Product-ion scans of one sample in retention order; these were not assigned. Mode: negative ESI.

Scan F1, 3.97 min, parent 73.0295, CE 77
mass	73.0296	47.0739
height	999	19

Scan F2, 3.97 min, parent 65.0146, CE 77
mass	65.0146	45.0848
height	999	12

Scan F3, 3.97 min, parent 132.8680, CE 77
mass	132.8680	65.0149	106.0420	49.9313	103.9022
height	999	68	42	36	31

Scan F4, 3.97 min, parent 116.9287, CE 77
mass	116.9288	99.9259	59.0140
height	999	387	195

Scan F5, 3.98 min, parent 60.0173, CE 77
mass	60.0173	59.9856
height	999	7

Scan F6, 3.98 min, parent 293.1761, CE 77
mass	221.1550	236.1057	220.1471	192.1164	274.8819	96.9604	71.0141	230.8999	173.1695	280.8787
height	999	545	515	82	59	53	51	24	23	22

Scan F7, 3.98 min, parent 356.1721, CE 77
mass	171.6357	175.6022	53.1608
height	999	867	812

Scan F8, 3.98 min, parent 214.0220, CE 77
mass	72.1517	89.8349	137.4457	166.2429	54.5676	77.9154	61.3537	135.2860
height	999	957	922	899	887	843	805	796

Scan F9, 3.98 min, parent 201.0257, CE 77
mass	59.0138	73.0443	51.9224	74.9907
height	999	110	98	93

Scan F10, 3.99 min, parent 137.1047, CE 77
mass	137.1048	94.9808	59.0140	65.9576	45.0257	90.0698
height	999	36	28	28	27	25

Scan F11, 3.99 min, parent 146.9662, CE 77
mass	61.9885	71.0503	123.6815	106.3104	78.2049	51.8695
height	999	132	30	25	25	24

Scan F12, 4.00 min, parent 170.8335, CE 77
mass	170.8338	65.0148	105.0454
height	999	955	731

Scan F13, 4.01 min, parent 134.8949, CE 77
mass	134.8948	99.9256	41.2659	102.6235	51.4555	58.4343	70.4465	74.3086	64.4650
height	999	107	59	59	53	51	48	47	46

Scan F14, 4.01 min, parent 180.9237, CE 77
mass	83.0253	41.0145	99.8925	92.9193
height	999	316	233	221

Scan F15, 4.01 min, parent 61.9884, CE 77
mass	61.9885	45.9935
height	999	70

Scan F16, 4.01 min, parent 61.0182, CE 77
mass	61.0182
height	999

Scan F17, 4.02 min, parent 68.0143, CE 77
mass	68.0143	50.0037
height	999	432

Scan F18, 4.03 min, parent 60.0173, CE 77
mass	60.0173
height	999

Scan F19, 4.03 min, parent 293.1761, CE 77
mass	221.1550	220.1471	236.1057	192.1162	274.8813	96.9600	193.1588	71.0139	221.1821	221.1139
height	999	533	529	73	64	47	43	42	38	34

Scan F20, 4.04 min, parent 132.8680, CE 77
mass	132.8681	65.0147	92.0258	102.6265	65.7975	111.3380	48.1168	71.6264	44.5764	74.8662
height	999	43	35	28	28	27	26	25	25	24

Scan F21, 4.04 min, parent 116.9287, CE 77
mass	116.9287	99.9259	59.0140
height	999	347	191

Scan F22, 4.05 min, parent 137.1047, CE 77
mass	137.1048	99.9259
height	999	29

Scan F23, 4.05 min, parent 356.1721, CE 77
mass	61.9887	50.4974	109.1804	65.3438	107.6429	75.4671	69.2776	160.8300	104.7477
height	999	804	639	629	614	608	607	598	582

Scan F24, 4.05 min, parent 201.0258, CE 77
mass	59.0140	150.0668	100.2562	195.2913
height	999	114	102	100

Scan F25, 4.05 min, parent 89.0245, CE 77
mass	89.0246	43.0191	40.1121	56.4339	49.1776
height	999	578	257	251	219

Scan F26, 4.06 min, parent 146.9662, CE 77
mass	61.9885	71.0503	45.9935	40.9752
height	999	122	49	22

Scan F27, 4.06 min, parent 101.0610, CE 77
mass	101.0609	97.4556
height	999	122

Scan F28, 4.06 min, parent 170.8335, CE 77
mass	170.8338	58.6498	121.2031	157.4798	58.1255	51.9104
height	999	299	292	281	281	267

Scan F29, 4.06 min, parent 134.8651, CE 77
mass	134.8657	99.9262	45.4548	83.5844	66.2877	84.4099
height	999	76	37	34	34	30

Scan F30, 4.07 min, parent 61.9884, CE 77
mass	61.9885	45.9935
height	999	61

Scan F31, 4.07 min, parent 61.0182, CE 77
mass	61.0182
height	999

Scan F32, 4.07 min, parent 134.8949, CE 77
mass	134.8948	99.9262	86.6170	65.6554	58.4922	40.8795	52.5259
height	999	138	69	60	56	53	51

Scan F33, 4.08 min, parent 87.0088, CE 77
mass	87.0089	74.6714
height	999	73

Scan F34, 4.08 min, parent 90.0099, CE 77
mass	90.0098	66.5454	44.2962
height	999	242	201

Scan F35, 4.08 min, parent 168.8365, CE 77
mass	168.8366	87.0087	94.2990	70.1381
height	999	414	412	394

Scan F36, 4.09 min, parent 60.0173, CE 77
mass	60.0173
height	999

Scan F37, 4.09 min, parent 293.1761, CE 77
mass	221.1549	236.1057	220.1468	192.1162	71.0141	274.8829	221.1826	96.9605	293.1778	87.0273
height	999	612	474	81	57	53	35	32	25	20

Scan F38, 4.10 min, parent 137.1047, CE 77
mass	137.1048	90.0137	63.9887
height	999	20	20

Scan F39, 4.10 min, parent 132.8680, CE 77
mass	132.8681	65.0147	106.0416	45.0366
height	999	79	59	36

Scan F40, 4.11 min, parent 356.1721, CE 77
mass	61.9884	91.9569	165.0129	51.5407	88.1617	174.5202	228.5658
height	999	801	719	699	695	678	675

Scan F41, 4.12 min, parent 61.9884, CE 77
mass	61.9885	45.9936
height	999	64

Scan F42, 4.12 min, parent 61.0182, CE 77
mass	61.0182	56.9854
height	999	5

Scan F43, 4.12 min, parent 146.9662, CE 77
mass	61.9885	71.0504	45.9935
height	999	128	42

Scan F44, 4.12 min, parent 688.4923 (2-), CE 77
mass	253.2174	255.2331	281.2495	704.6967	169.9099	254.2214	251.6846
height	999	385	42	28	28	26	22

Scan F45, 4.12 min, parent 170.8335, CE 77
mass	170.8333	56.0737
height	999	284

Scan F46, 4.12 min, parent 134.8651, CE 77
mass	134.8657	99.9261	48.6304	58.7904	90.7694	49.4511
height	999	84	41	31	29	27

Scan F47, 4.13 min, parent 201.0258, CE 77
mass	59.0140	52.9696	82.1003	45.9912	45.9624
height	999	137	135	131	117

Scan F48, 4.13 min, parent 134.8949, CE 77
mass	134.8950	99.9260
height	999	129

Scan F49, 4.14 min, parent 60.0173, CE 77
mass	60.0173	59.9855
height	999	6

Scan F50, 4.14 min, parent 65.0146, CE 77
mass	65.0147	43.3377
height	999	15

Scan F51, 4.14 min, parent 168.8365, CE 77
mass	168.8370	152.0617	72.0097
height	999	759	510

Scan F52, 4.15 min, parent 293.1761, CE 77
mass	221.1549	236.1059	220.1470	192.1158	274.8814	71.0139	236.1343	218.0959	96.9602	110.8521
height	999	631	500	72	51	51	48	40	33	25

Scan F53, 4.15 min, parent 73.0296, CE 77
mass	73.0296	44.0313
height	999	26

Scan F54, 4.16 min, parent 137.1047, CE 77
mass	137.1048	48.9589
height	999	11

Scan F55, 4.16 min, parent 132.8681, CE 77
mass	132.8682	65.0148	69.8820	79.0869
height	999	48	36	27

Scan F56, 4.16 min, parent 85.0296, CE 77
mass	85.0298	48.2891
height	999	279

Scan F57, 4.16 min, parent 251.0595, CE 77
mass	84.6268	168.8675	114.5627	236.0183	66.6408	93.6045	99.9159	78.6354
height	999	993	987	933	921	858	808	803

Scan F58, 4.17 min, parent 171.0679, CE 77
mass	171.0684	97.5773	77.3972
height	999	611	583

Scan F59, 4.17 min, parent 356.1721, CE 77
mass	61.9883	295.5744	100.1487
height	999	947	902

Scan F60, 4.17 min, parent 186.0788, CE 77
mass	66.9947	64.0466	65.4324	45.9114	59.2372
height	999	927	883	879	807

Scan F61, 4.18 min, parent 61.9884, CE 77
mass	61.9885	45.9935
height	999	73

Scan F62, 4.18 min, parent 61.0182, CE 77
mass	61.0182
height	999

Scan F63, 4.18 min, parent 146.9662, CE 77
mass	61.9884	71.0504	45.9936	43.9803	107.9511
height	999	102	46	26	25

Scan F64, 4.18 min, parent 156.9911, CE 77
mass	59.0138	45.5734	43.8597	47.6182
height	999	121	105	100

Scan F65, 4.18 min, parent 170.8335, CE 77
mass	170.8339	154.0692	111.9052	65.0680
height	999	498	310	301

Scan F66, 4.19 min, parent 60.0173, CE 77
mass	60.0173	59.9855
height	999	7

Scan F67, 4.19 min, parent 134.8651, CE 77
mass	134.8657	99.9259	54.0198	74.0296
height	999	58	33	30

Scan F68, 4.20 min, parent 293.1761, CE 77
mass	221.1549	236.1055	220.1470	71.0140	192.1164	221.1824	96.9604	274.8817	177.0935	293.1797
height	999	536	514	64	63	55	51	43	36	32

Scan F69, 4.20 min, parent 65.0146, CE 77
mass	65.0146	64.0066
height	999	19

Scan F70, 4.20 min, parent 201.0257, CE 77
mass	59.0138	157.0371	145.2779
height	999	139	101

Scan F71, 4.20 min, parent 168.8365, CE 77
mass	168.8371	152.0634	91.4626	75.2934	51.7477	128.2143	56.9780	80.5667
height	999	881	699	693	681	680	663	652

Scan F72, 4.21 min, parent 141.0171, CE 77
mass	59.0139
height	999

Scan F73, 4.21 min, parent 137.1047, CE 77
mass	137.1048	80.9653	77.9286	123.0027	70.8879
height	999	21	15	15	14

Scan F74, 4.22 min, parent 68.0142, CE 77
mass	68.0143	50.0037
height	999	692

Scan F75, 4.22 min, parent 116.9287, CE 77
mass	116.9287	99.9258	71.7990	78.7636	54.0592	58.4334
height	999	329	41	38	35	34

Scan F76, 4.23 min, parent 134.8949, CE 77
mass	134.8947	99.9263
height	999	103

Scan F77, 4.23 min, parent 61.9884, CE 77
mass	61.9885	45.9935
height	999	60

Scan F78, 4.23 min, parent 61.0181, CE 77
mass	61.0182
height	999

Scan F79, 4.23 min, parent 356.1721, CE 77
mass	61.9887	262.7964	93.9172	186.6864	99.1767	95.1846
height	999	945	845	832	827	783

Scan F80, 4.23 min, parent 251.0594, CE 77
mass	199.8612	211.5895
height	999	995

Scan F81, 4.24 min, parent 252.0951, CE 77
mass	170.0924	153.0662	58.8468	88.1311
height	999	452	223	219

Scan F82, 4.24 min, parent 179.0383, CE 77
mass	60.2077	51.1688	138.7017	84.4243	54.2271	46.7965	57.1759	59.1819
height	999	987	910	859	858	835	785	779

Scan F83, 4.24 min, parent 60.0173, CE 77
mass	60.0173
height	999

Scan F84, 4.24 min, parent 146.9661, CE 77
mass	61.9885	71.0504	45.9935	136.0879
height	999	87	38	24

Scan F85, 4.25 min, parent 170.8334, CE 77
mass	170.8335	65.0147	144.0574	154.0693	167.9759
height	999	856	682	576	349

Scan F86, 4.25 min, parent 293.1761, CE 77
mass	221.1548	236.1057	220.1471	192.1167	71.0140	274.8824	293.1797	236.0752	221.1952	177.0928
height	999	700	477	66	62	42	35	23	22	21

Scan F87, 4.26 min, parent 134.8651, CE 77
mass	134.8655	99.9257	87.9032	73.0021	65.0050
height	999	44	31	24	23

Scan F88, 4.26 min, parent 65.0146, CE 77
mass	65.0146	40.3958
height	999	11

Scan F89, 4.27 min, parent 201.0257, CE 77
mass	59.0139	116.9437	201.0261	147.8220
height	999	106	90	85

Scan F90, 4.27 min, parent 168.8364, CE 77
mass	152.0626	168.8371	72.7910	117.6063	131.4328	95.8656
height	999	966	502	501	479	470

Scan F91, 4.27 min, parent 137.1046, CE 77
mass	137.1047	66.3399	61.3876
height	999	13	12

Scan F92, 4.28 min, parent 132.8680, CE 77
mass	132.8681	65.0147	106.0417
height	999	92	76

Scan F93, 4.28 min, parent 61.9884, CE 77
mass	61.9885	45.9935
height	999	62

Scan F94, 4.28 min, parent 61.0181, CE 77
mass	61.0181
height	999

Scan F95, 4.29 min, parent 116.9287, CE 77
mass	116.9287	99.9260	90.0098	81.1510	82.5703	59.8559	46.1207	97.7741	59.8432	43.3409
height	999	380	58	49	46	43	43	42	39	39

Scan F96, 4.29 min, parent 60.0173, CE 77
mass	60.0173	59.9853	59.0139
height	999	6	5

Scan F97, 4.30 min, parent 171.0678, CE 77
mass	154.0691	171.0682	116.9280
height	999	959	736

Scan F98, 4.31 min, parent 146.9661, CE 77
mass	61.9884	71.0505	45.9934	138.1617
height	999	97	42	23

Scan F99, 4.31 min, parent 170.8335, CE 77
mass	170.8337	154.0690	44.0709	112.8436
height	999	672	293	283

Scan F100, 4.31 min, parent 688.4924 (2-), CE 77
mass	253.2172	255.2332	281.2478	227.2029	253.2521	196.0383	362.9002	171.7978
height	999	409	43	41	34	34	32	30

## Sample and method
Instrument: Thermo Orbitrap Exploris 240
Run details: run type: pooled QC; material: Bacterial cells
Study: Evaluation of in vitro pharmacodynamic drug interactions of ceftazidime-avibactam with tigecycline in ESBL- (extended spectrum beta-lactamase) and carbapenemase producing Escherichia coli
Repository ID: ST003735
